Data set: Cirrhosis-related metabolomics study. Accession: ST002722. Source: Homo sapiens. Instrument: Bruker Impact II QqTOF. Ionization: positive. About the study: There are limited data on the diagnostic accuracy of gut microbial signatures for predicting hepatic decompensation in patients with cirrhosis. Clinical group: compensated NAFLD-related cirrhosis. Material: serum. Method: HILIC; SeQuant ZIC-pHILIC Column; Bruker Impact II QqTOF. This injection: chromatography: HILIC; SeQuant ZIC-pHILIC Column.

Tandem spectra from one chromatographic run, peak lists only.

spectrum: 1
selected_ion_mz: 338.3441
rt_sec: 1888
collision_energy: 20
90.055(88)
338.341(100)

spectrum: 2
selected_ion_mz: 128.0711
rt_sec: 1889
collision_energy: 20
84.080(100)

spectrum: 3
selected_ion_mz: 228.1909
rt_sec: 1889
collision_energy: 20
67.053(60)
95.086(100)
109.101(47)

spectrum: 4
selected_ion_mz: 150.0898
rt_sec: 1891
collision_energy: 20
150.091(100)

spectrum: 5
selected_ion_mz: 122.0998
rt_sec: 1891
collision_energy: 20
122.096(100)

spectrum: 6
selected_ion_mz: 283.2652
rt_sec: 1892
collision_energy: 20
282.101(100)

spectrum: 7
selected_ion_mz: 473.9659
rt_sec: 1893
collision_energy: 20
464.958(100)

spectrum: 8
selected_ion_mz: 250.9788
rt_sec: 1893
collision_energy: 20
196.965(47)
223.976(100)
241.986(98)

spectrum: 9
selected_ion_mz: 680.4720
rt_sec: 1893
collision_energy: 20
607.394(24)
608.391(12)
663.453(100)
664.460(45)
665.466(11)

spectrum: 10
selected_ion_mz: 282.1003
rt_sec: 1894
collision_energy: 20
265.003(100)
282.101(78)

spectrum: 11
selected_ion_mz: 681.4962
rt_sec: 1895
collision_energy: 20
607.395(28)
608.394(14)
663.457(100)
664.456(50)
665.462(12)

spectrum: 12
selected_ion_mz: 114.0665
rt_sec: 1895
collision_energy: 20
70.065(100)
114.067(88)

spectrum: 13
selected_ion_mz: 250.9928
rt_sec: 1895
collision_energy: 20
196.965(53)
223.976(100)
241.987(89)

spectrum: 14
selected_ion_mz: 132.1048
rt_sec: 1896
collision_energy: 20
86.096(100)

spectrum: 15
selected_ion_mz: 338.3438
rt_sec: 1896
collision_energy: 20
90.055(57)
338.340(100)

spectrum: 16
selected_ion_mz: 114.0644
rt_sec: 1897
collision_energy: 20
70.065(68)
114.067(100)

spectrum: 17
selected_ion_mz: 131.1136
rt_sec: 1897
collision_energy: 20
84.081(22)
86.097(100)

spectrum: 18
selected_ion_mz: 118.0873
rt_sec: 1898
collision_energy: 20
72.081(100)

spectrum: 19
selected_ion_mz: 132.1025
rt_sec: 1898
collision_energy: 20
86.096(100)

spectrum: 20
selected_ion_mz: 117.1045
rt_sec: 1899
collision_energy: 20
70.065(17)
72.081(100)

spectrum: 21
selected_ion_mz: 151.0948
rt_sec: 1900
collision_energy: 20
150.091(100)

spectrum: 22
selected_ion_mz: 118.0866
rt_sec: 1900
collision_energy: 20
72.081(100)

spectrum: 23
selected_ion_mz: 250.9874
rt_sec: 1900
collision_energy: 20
196.965(76)
223.976(100)
241.986(91)
250.987(63)

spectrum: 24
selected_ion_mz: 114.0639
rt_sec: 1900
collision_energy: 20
70.066(100)
114.067(89)

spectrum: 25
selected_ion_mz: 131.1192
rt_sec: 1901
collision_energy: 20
86.096(100)

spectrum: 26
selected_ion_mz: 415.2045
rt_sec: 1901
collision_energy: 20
119.086(100)

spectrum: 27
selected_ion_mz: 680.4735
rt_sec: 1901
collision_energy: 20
607.391(19)
663.453(100)
664.458(49)
665.458(10)

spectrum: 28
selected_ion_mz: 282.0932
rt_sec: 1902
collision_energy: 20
73.029(100)

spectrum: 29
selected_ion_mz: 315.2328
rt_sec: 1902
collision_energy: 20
91.055(100)
315.234(55)

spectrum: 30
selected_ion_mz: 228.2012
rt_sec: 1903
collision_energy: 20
67.054(42)
81.070(49)
95.085(100)
109.102(58)
